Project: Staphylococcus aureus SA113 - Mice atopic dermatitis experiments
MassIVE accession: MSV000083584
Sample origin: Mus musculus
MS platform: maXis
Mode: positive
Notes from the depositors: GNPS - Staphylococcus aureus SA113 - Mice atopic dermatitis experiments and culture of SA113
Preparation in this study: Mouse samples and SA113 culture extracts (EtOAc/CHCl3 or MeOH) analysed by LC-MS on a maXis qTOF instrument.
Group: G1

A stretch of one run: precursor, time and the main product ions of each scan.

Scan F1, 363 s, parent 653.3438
130.1568 -> 4;
178.1303 -> 3;
223.1308 -> 3;
233.1670 -> 4;
263.1842 -> 3;
277.1762 -> 3;
327.1975 -> 3;
336.2153 -> 4;
337.2323 -> 3;
339.2450 -> 5;
343.2159 -> 3;
365.1266 -> 4;
366.1425 -> 4;
431.3124 -> 3;
437.1714 -> 3;
465.2536 -> 8;
485.2242 -> 3;
499.5016 -> 3;
593.3384 -> 3;
651.3243 -> 5;
651.3895 -> 8;
653.3496 -> 100

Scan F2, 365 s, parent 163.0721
105.0330 -> 32;
106.0330 -> 3;
163.0741 -> 100

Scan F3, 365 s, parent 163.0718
105.0329 -> 100;
106.0370 -> 7;
135.0419 -> 13

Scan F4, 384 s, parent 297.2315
81.0724 -> 12;
93.0670 -> 12;
96.0868 -> 14;
119.0851 -> 12;
125.0966 -> 13;
141.1231 -> 15;
153.1297 -> 21;
167.1033 -> 11;
168.1060 -> 13;
169.1566 -> 30;
183.1361 -> 74;
184.1456 -> 26;
207.1283 -> 12;
233.2347 -> 14;
251.2386 -> 34;
252.2336 -> 11;
257.2476 -> 19;
279.2336 -> 100;
280.2358 -> 31;
281.2431 -> 11;
295.1346 -> 11;
297.2341 -> 19

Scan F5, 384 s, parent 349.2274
135.1181 -> 100;
157.0963 -> 75;
215.1325 -> 55;
231.0594 -> 45;
235.0980 -> 49;
249.1414 -> 42;
282.1932 -> 55;
287.0209 -> 60;
290.0889 -> 72;
303.2239 -> 69;
305.0099 -> 81;
309.1621 -> 69;
343.1263 -> 72;
347.2144 -> 73;
347.2478 -> 54

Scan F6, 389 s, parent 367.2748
83.0751 -> 6;
85.0620 -> 16;
86.0933 -> 12;
89.0641 -> 13;
195.0203 -> 14;
198.8882 -> 7;
203.1119 -> 11;
219.1227 -> 8;
238.1055 -> 14;
259.1066 -> 9;
263.1601 -> 12;
275.1940 -> 12;
307.0889 -> 12;
307.2489 -> 4;
321.2802 -> 19;
323.1865 -> 15;
351.2894 -> 7;
364.3481 -> 8;
365.0836 -> 3;
365.1307 -> 38;
365.2297 -> 14;
365.2654 -> 100

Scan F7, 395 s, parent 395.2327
211.0905 -> 48;
227.0632 -> 21;
239.1257 -> 33;
240.8479 -> 15;
250.2067 -> 27;
251.1223 -> 60;
259.1003 -> 47;
262.1463 -> 36;
263.8156 -> 30;
265.2941 -> 16;
291.1867 -> 31;
337.2368 -> 48;
349.1660 -> 44;
352.1943 -> 28;
360.2849 -> 35;
369.1969 -> 39;
376.2579 -> 45;
377.2482 -> 22;
377.3335 -> 91;
378.3364 -> 33;
379.3225 -> 40;
393.2505 -> 100

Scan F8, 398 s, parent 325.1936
96.9241 -> 51;
112.1204 -> 56;
137.1334 -> 32;
163.1329 -> 26;
171.1060 -> 48;
194.1413 -> 39;
203.0185 -> 31;
209.1557 -> 38;
251.2531 -> 41;
265.1006 -> 54;
277.1797 -> 32;
279.2337 -> 100;
285.2767 -> 44;
307.2021 -> 37;
309.2422 -> 66;
323.2569 -> 34

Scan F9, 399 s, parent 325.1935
107.0828 -> 4;
107.9704 -> 7;
109.0998 -> 5;
187.1506 -> 6;
197.0792 -> 5;
211.1624 -> 3;
218.1469 -> 4;
237.1162 -> 3;
241.2180 -> 2;
249.2719 -> 4;
253.2546 -> 4;
263.2127 -> 5;
265.1021 -> 8;
269.1325 -> 6;
279.2295 -> 5;
283.0218 -> 4;
284.2684 -> 5;
286.2796 -> 4;
289.1808 -> 4;
323.1852 -> 3;
323.2570 -> 9;
325.1960 -> 100

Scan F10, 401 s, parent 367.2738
152.9931 -> 9;
163.0296 -> 9;
171.1735 -> 10;
209.1165 -> 13;
213.1752 -> 11;
242.8637 -> 3;
293.1705 -> 6;
309.2402 -> 9;
319.1574 -> 7;
323.2462 -> 8;
365.1088 -> 4;
365.1404 -> 12;
365.2674 -> 100

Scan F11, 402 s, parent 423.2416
111.0811 -> 4;
113.0958 -> 6;
162.9787 -> 16;
180.9891 -> 100;
237.0506 -> 23;
239.1444 -> 7;
255.0460 -> 6;
255.0701 -> 7;
265.2532 -> 4;
293.1124 -> 42;
294.1170 -> 7;
294.1767 -> 5;
295.1201 -> 5;
311.1262 -> 20;
312.1190 -> 12;
349.1693 -> 7;
351.1725 -> 4;
367.1893 -> 28;
367.2548 -> 5;
368.1857 -> 15;
421.2102 -> 5;
421.2554 -> 7

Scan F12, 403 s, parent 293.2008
147.0752 -> 69;
149.0851 -> 49;
151.0956 -> 37;
151.1147 -> 47;
164.9769 -> 87;
171.1150 -> 70;
177.0716 -> 100;
223.1281 -> 69;
233.0618 -> 47;
233.0848 -> 70;
237.1478 -> 50;
240.1748 -> 71;
253.0979 -> 44;
257.1911 -> 56;
267.1901 -> 49;
271.9883 -> 69;
275.1088 -> 67;
275.1971 -> 90

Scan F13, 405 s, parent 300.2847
101.0592 -> 9;
109.0639 -> 12;
109.0982 -> 9;
165.1263 -> 5;
179.1769 -> 12;
183.1473 -> 10;
197.0102 -> 2;
209.1834 -> 9;
229.0382 -> 3;
239.1510 -> 8;
253.2176 -> 5;
255.1563 -> 6;
257.2283 -> 10;
257.2547 -> 17;
282.2479 -> 5;
283.2330 -> 7;
283.2835 -> 11;
284.2589 -> 2;
300.2879 -> 100

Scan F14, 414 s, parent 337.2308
165.0926 -> 12;
172.9552 -> 6;
179.0998 -> 18;
193.0992 -> 8;
193.1215 -> 100;
194.0907 -> 9;
194.1259 -> 22;
197.1242 -> 3;
207.1306 -> 9;
217.0804 -> 6;
273.1768 -> 7;
275.1610 -> 5;
279.1126 -> 5;
290.9478 -> 7;
291.1975 -> 33;
292.1209 -> 3;
292.1903 -> 19;
303.2679 -> 4;
305.1655 -> 6;
317.2470 -> 3;
335.2124 -> 6;
337.2294 -> 20

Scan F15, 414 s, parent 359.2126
83.0868 -> 50;
95.0817 -> 78;
109.1022 -> 54;
123.1160 -> 66;
163.0802 -> 63;
211.1739 -> 55;
217.1433 -> 68;
227.1236 -> 66;
261.0417 -> 66;
323.1682 -> 78;
326.1963 -> 28;
341.2918 -> 53;
341.3092 -> 59;
342.3053 -> 100;
348.7031 -> 77

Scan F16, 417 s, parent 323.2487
165.1647 -> 14;
187.1283 -> 17;
193.0876 -> 10;
233.1529 -> 12;
235.1388 -> 18;
281.2192 -> 18;
313.1758 -> 11;
321.2036 -> 8;
321.2314 -> 9;
321.6636 -> 5;
323.2532 -> 100

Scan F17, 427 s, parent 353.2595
95.0750 -> 4;
115.0624 -> 5;
147.0889 -> 5;
149.1012 -> 7;
181.0874 -> 6;
193.1149 -> 5;
206.1312 -> 4;
251.2034 -> 4;
272.2079 -> 5;
279.1091 -> 4;
295.1552 -> 4;
313.2873 -> 7;
314.2923 -> 8;
331.3007 -> 58;
332.2799 -> 4;
332.3079 -> 15;
337.2747 -> 4;
351.1090 -> 4;
351.2114 -> 10;
351.2465 -> 4;
351.2958 -> 6;
353.2632 -> 100

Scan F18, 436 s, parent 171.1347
153.0885 -> 12;
171.1350 -> 100

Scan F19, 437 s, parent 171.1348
92.9659 -> 3;
95.0840 -> 3;
111.0657 -> 10;
171.1378 -> 100

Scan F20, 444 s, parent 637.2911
123.0837 -> 8;
159.1145 -> 7;
163.0158 -> 10;
165.0844 -> 8;
227.0319 -> 11;
239.0405 -> 8;
267.1453 -> 7;
295.1118 -> 15;
313.1120 -> 7;
337.0163 -> 50;
339.1483 -> 10;
393.0850 -> 38;
394.0917 -> 8;
429.2498 -> 10;
469.1122 -> 13;
471.2297 -> 12;
525.1758 -> 30;
564.3802 -> 8;
581.2398 -> 100;
582.2419 -> 39;
583.1992 -> 9;
635.4289 -> 13

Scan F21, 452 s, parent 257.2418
83.0502 -> 2;
85.0983 -> 2;
89.0574 -> 6;
95.0829 -> 2;
101.0643 -> 2;
103.0478 -> 2;
103.0767 -> 7;
113.0964 -> 2;
123.1192 -> 2;
125.0956 -> 2;
139.1069 -> 2;
149.1141 -> 1;
149.1305 -> 2;
159.1431 -> 1;
167.1424 -> 1;
173.1631 -> 2;
174.1566 -> 1;
181.1620 -> 1;
186.1407 -> 1;
187.1787 -> 2;
255.2351 -> 2;
257.2457 -> 100

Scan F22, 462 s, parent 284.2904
102.0917 -> 7;
141.1258 -> 5;
179.1811 -> 4;
182.1579 -> 4;
183.1018 -> 5;
207.2078 -> 3;
213.1886 -> 4;
219.1010 -> 4;
239.1325 -> 3;
247.2416 -> 4;
265.1897 -> 7;
266.2282 -> 4;
266.2485 -> 4;
268.2021 -> 4;
282.2794 -> 9;
284.2940 -> 100

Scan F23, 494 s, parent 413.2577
118.0822 -> 3;
133.1058 -> 4;
163.9089 -> 3;
221.1218 -> 3;
227.1402 -> 5;
237.1709 -> 3;
239.1302 -> 3;
253.0998 -> 4;
293.2586 -> 1;
301.1436 -> 10;
302.1172 -> 4;
339.1828 -> 5;
377.2824 -> 2;
385.7349 -> 3;
411.2322 -> 2;
411.3736 -> 3;
413.2634 -> 100

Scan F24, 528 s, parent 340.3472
82.0636 -> 4;
85.1000 -> 8;
95.0832 -> 9;
97.0957 -> 8;
111.0804 -> 9;
123.1125 -> 8;
125.1073 -> 8;
127.1032 -> 6;
170.1571 -> 8;
172.1653 -> 7;
211.0997 -> 7;
241.2264 -> 8;
244.8348 -> 6;
251.2499 -> 7;
274.9586 -> 5;
281.1404 -> 7;
282.2760 -> 8;
303.3066 -> 8;
321.2693 -> 5;
321.3128 -> 28;
338.3373 -> 100;
338.3922 -> 6

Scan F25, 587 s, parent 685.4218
101.0575 -> 57;
196.8791 -> 51;
271.1211 -> 53;
336.9381 -> 49;
337.2340 -> 50;
347.1098 -> 99;
354.9745 -> 67;
366.8636 -> 51;
378.2960 -> 80;
390.1350 -> 76;
400.1955 -> 57;
417.2345 -> 92;
427.7890 -> 66;
443.1142 -> 87;
505.3612 -> 49;
517.2505 -> 76;
598.9211 -> 50;
617.1677 -> 50;
619.3499 -> 50;
623.5483 -> 55;
651.5646 -> 58;
682.3679 -> 100

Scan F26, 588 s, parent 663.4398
250.2468 -> 13;
251.0439 -> 31;
287.1547 -> 8;
291.0594 -> 11;
327.0765 -> 82;
383.1397 -> 66;
384.1405 -> 17;
407.1835 -> 11;
439.1991 -> 63;
440.2053 -> 12;
495.2668 -> 100;
496.2666 -> 43;
497.2615 -> 11;
497.3136 -> 9;
551.3293 -> 79;
552.3314 -> 40;
562.6152 -> 8;
605.3284 -> 9;
607.3875 -> 87;
608.3830 -> 30;
609.3945 -> 8;
646.6367 -> 13
